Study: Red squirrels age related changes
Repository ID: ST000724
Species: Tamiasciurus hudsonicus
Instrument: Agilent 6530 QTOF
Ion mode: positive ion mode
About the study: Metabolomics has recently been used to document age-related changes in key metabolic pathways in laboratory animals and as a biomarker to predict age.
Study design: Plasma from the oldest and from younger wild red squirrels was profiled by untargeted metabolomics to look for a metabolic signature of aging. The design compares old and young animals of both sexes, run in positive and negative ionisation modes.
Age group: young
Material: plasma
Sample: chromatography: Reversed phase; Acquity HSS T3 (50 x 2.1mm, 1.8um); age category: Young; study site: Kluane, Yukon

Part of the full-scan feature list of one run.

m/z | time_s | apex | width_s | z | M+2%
423.308 | 1384 | 6.0e3 | 6 | - | -
559.890 | 1384 | 5.0e3 | 3 | 2 | -
581.903 | 1384 | 5.0e3 | 3 | 2 | -
336.321 | 1384 | 4.3e3 | 2 | - | -
540.358 | 1385 | 1.0e4 | 3 | 2 | -
461.328 | 1385 | 9.0e3 | 4 | 1 | 25
174.117 | 1385 | 5.4e3 | 3 | - | -
390.223 | 1385 | 5.0e3 | 3 | - | -
537.878 | 1385 | 4.0e3 | 3 | 2 | -
363.203 | 1385 | 3.9e3 | 3 | - | -
394.232 | 1385 | 3.5e3 | 4 | - | -
519.355 | 1385 | 3.2e3 | 4 | - | -
174.617 | 1385 | 3.2e3 | 3 | - | -
551.379 | 1385 | 2.6e3 | 7 | - | -
518.345 | 1385 | 1.2e4 | 3 | - | -
269.248 | 1385 | 8.8e3 | 3 | - | -
496.833 | 1385 | 4.5e3 | 4 | - | -
515.865 | 1385 | 4.2e3 | 3 | - | -
493.853 | 1385 | 3.7e3 | 3 | - | -
478.332 | 1385 | 2.7e3 | 7 | - | -
485.346 | 1385 | 2.6e3 | 5 | - | -
474.320 | 1386 | 6.9e3 | 3 | 2 | -
413.749 | 1386 | 6.8e3 | 3 | - | -
337.272 | 1386 | 4.9e3 | 2 | - | -
453.328 | 1386 | 4.5e3 | 6 | - | -
487.373 | 1386 | 3.5e3 | 3 | - | -
693.468 | 1386 | 3.2e3 | 5 | - | -
471.837 | 1386 | 2.7e3 | 3 | 2 | -
925.677 | 1386 | 2.6e3 | 3 | 1 | -
597.384 | 1386 | 7.3e3 | 4 | 1 | -
452.303 | 1386 | 6.2e3 | 4 | 2 | -
421.330 | 1386 | 4.9e3 | 4 | - | -
923.714 | 1386 | 3.9e3 | 7 | - | -
881.610 | 1386 | 3.5e3 | 3 | - | -
671.570 | 1386 | 3.4e3 | 6 | - | -
499.346 | 1386 | 3.2e3 | 3 | - | -
370.360 | 1386 | 2.8e3 | 5 | - | -
144.064 | 1386 | 2.8e3 | 12 | - | -
816.576 | 1387 | 6.3e3 | 9 | 1 | -
182.971 | 1387 | 6.2e3 | 12 | - | -
167.011 | 1387 | 5.2e3 | 14 | - | -
176.953 | 1387 | 5.0e3 | 11 | - | -
793.568 | 1387 | 3.9e3 | 4 | 1 | -
619.293 | 1387 | 3.8e3 | 14 | 1 | -
494.358 | 1387 | 3.7e3 | 4 | - | -
144.970 | 1387 | 2.8e3 | 8 | - | -
744.574 | 1387 | 2.7e3 | 4 | - | -
749.541 | 1387 | 4.3e3 | 3 | - | -
126.987 | 1387 | 3.9e3 | 12 | - | -
185.107 | 1387 | 3.2e3 | 6 | - | -
139.983 | 1387 | 3.0e3 | 13 | - | -
311.237 | 1388 | 5.1e3 | 3 | - | -
362.237 | 1388 | 4.4e3 | 3 | - | -
661.487 | 1388 | 4.0e3 | 2 | - | -
464.369 | 1388 | 3.2e3 | 5 | - | -
359.295 | 1388 | 2.9e3 | 3 | - | -
803.546 | 1388 | 1.4e4 | 2 | - | -
501.356 | 1388 | 1.1e4 | 3 | 1 | -
436.343 | 1388 | 9.3e3 | 3 | - | -
74.097 | 1388 | 7.6e3 | 3 | - | -
617.458 | 1388 | 5.2e3 | 4 | - | -
573.433 | 1388 | 5.0e3 | 2 | - | -
588.402 | 1388 | 4.3e3 | 4 | - | -
149.023 | 1388 | 3.7e3 | 3 | - | -
367.330 | 1388 | 3.1e3 | 2 | - | -
566.417 | 1389 | 1.1e4 | 4 | - | -
529.407 | 1389 | 4.6e3 | 3 | 1 | -
426.759 | 1389 | 4.1e3 | 6 | 2 | -
613.390 | 1389 | 2.8e3 | 4 | - | -
259.191 | 1390 | 1.6e4 | 3 | 1 | -
814.559 | 1390 | 1.4e4 | 10 | 1 | -
473.242 | 1390 | 1.3e4 | 3 | - | -
402.357 | 1390 | 9.4e3 | 4 | 1 | -
455.270 | 1390 | 8.8e3 | 3 | 1 | -
129.054 | 1390 | 8.4e3 | 4 | - | -
498.266 | 1390 | 8.4e3 | 3 | - | -
409.273 | 1390 | 7.7e3 | 3 | 1 | -
225.648 | 1390 | 7.3e3 | 3 | 2 | -
71.086 | 1390 | 7.0e3 | 4 | - | -
475.238 | 1390 | 6.4e3 | 4 | 1 | -
388.341 | 1390 | 5.7e3 | 3 | - | -
147.067 | 1390 | 5.3e3 | 3 | - | -
57.070 | 1390 | 5.3e3 | 3 | - | -
390.289 | 1390 | 5.1e3 | 2 | 2 | -
356.138 | 1390 | 4.2e3 | 3 | - | -
246.162 | 1390 | 3.7e3 | 3 | - | -
377.324 | 1390 | 6.1e3 | 4 | - | -
235.169 | 1390 | 4.2e3 | 3 | - | -
181.120 | 1390 | 3.8e3 | 3 | - | -
451.257 | 1390 | 3.3e3 | 4 | - | -
568.381 | 1390 | 3.0e3 | 3 | - | -
269.227 | 1391 | 5.0e3 | 2 | - | -
497.350 | 1391 | 4.1e3 | 5 | - | -
643.288 | 1391 | 4.0e3 | 25 | - | -
326.237 | 1392 | 1.8e4 | 2 | 2 | -
440.373 | 1392 | 1.1e4 | 3 | - | -
413.750 | 1392 | 3.8e3 | 4 | - | -
468.399 | 1392 | 3.4e3 | 3 | - | -
592.434 | 1392 | 2.7e3 | 3 | - | -
580.434 | 1392 | 1.5e4 | 3 | - | -
485.361 | 1392 | 1.4e4 | 4 | 1 | -
369.351 | 1392 | 8.3e3 | 7 | 1 | -
401.341 | 1392 | 7.8e3 | 4 | - | -
538.413 | 1392 | 4.8e3 | 3 | - | -
185.150 | 1392 | 3.7e3 | 4 | - | -
245.226 | 1393 | 1.1e4 | 3 | - | -
603.296 | 1393 | 3.8e3 | 12 | 1 | -
327.286 | 1393 | 3.7e3 | 2 | - | -
199.168 | 1393 | 3.6e3 | 3 | - | -
171.137 | 1393 | 3.3e3 | 3 | - | -
577.513 | 1393 | 3.2e3 | 6 | - | -
169.109 | 1393 | 3.0e3 | 3 | - | -
368.338 | 1393 | 3.0e3 | 2 | - | -
834.581 | 1393 | 9.5e3 | 3 | - | -
815.566 | 1393 | 5.5e3 | 5 | - | -
579.294 | 1393 | 3.3e3 | 15 | - | -
859.567 | 1393 | 2.9e3 | 7 | - | -
375.292 | 1393 | 2.7e3 | 5 | - | -
758.561 | 1393 | 2.7e3 | 25 | - | -
539.399 | 1393 | 2.6e3 | 2 | - | -
601.508 | 1393 | 2.6e3 | 3 | - | -
309.244 | 1394 | 1.1e4 | 3 | - | -
790.557 | 1394 | 7.0e3 | 6 | 1 | -
679.544 | 1394 | 5.6e3 | 2 | 1 | -
802.565 | 1394 | 3.3e3 | 6 | - | -
627.397 | 1394 | 2.8e3 | 2 | - | -
856.568 | 1394 | 1.5e4 | 3 | 1 | 31
810.533 | 1394 | 1.4e4 | 4 | 1 | -
380.228 | 1394 | 1.1e4 | 4 | - | -
421.256 | 1394 | 9.7e3 | 5 | 1 | -
501.357 | 1394 | 9.1e3 | 4 | - | -
862.558 | 1394 | 7.5e3 | 3 | - | -
613.440 | 1394 | 7.0e3 | 3 | 1 | -
878.552 | 1394 | 5.3e3 | 3 | 1 | -
864.568 | 1394 | 5.1e3 | 4 | 1 | 39
820.561 | 1394 | 5.0e3 | 17 | 1 | -
411.247 | 1394 | 5.0e3 | 2 | - | -
467.207 | 1394 | 5.0e3 | 4 | - | -
929.740 | 1394 | 4.9e3 | 10 | - | -
923.711 | 1394 | 4.4e3 | 10 | 1 | 43
513.357 | 1394 | 4.3e3 | 3 | - | -
334.307 | 1394 | 4.0e3 | 3 | - | -
617.473 | 1394 | 3.9e3 | 4 | 1 | 40
602.419 | 1394 | 3.5e3 | 3 | - | -
896.584 | 1394 | 3.4e3 | 3 | 1 | 63
859.550 | 1394 | 3.3e3 | 17 | - | -
615.458 | 1394 | 2.8e3 | 6 | - | -
782.557 | 1394 | 2.7e3 | 6 | 1 | -
607.497 | 1395 | 1.8e4 | 3 | 1 | 12
585.382 | 1395 | 1.5e4 | 3 | 1 | -
719.558 | 1395 | 1.2e4 | 10 | - | -
444.256 | 1395 | 8.1e3 | 4 | - | -
546.358 | 1395 | 8.0e3 | 3 | - | -
369.232 | 1395 | 7.6e3 | 4 | 1 | -
427.258 | 1395 | 7.2e3 | 4 | - | -
329.243 | 1395 | 7.1e3 | 4 | - | -
824.550 | 1395 | 7.1e3 | 3 | 1 | 38
366.227 | 1395 | 6.9e3 | 4 | - | -
453.255 | 1395 | 6.8e3 | 3 | 1 | -
439.279 | 1395 | 6.7e3 | 3 | - | -
682.519 | 1395 | 4.9e3 | 3 | 1 | -
544.430 | 1395 | 4.7e3 | 3 | - | -
880.568 | 1395 | 4.6e3 | 4 | 1 | -
808.582 | 1395 | 4.4e3 | 3 | 1 | -
518.330 | 1395 | 4.3e3 | 3 | - | -
780.547 | 1395 | 4.1e3 | 4 | - | -
863.573 | 1395 | 4.1e3 | 5 | - | -
544.338 | 1395 | 3.8e3 | 4 | - | -
629.468 | 1395 | 3.8e3 | 4 | - | -
448.272 | 1395 | 3.6e3 | 3 | - | -
381.218 | 1395 | 3.3e3 | 5 | - | -
479.371 | 1395 | 3.2e3 | 4 | - | -
631.410 | 1395 | 3.2e3 | 3 | - | -
782.567 | 1395 | 2.8e3 | 11 | - | -
435.221 | 1395 | 2.6e3 | 2 | - | -
390.334 | 1395 | 2.6e3 | 3 | - | -
182.630 | 1395 | 9.2e3 | 5 | - | -
434.212 | 1395 | 5.6e3 | 3 | - | -
756.550 | 1395 | 2.9e3 | 6 | 1 | -
688.549 | 1395 | 2.9e3 | 4 | - | -
391.320 | 1396 | 4.5e3 | 4 | - | -
774.566 | 1396 | 1.2e4 | 4 | 1 | 23
569.385 | 1396 | 1.1e4 | 4 | 1 | 16
406.758 | 1396 | 3.2e3 | 4 | - | -
435.345 | 1397 | 6.9e3 | 3 | - | -
567.379 | 1397 | 4.4e3 | 4 | 1 | -
671.553 | 1397 | 3.9e3 | 6 | - | -
884.564 | 1397 | 2.8e3 | 7 | 1 | -
383.396 | 1398 | 4.8e3 | 3 | - | -
209.162 | 1398 | 2.7e3 | 3 | - | -
440.268 | 1398 | 2.6e3 | 4 | - | -
675.675 | 1398 | 1.1e4 | 2 | 1 | -
433.268 | 1398 | 9.7e3 | 3 | 1 | -
538.387 | 1398 | 7.4e3 | 4 | 1 | -
422.298 | 1398 | 4.0e3 | 3 | - | -
188.648 | 1398 | 4.0e3 | 3 | - | -
309.695 | 1399 | 9.8e3 | 5 | 2 | -
704.564 | 1399 | 8.7e3 | 9 | - | -
409.326 | 1399 | 4.9e3 | 5 | - | -
705.557 | 1399 | 4.0e3 | 9 | - | -
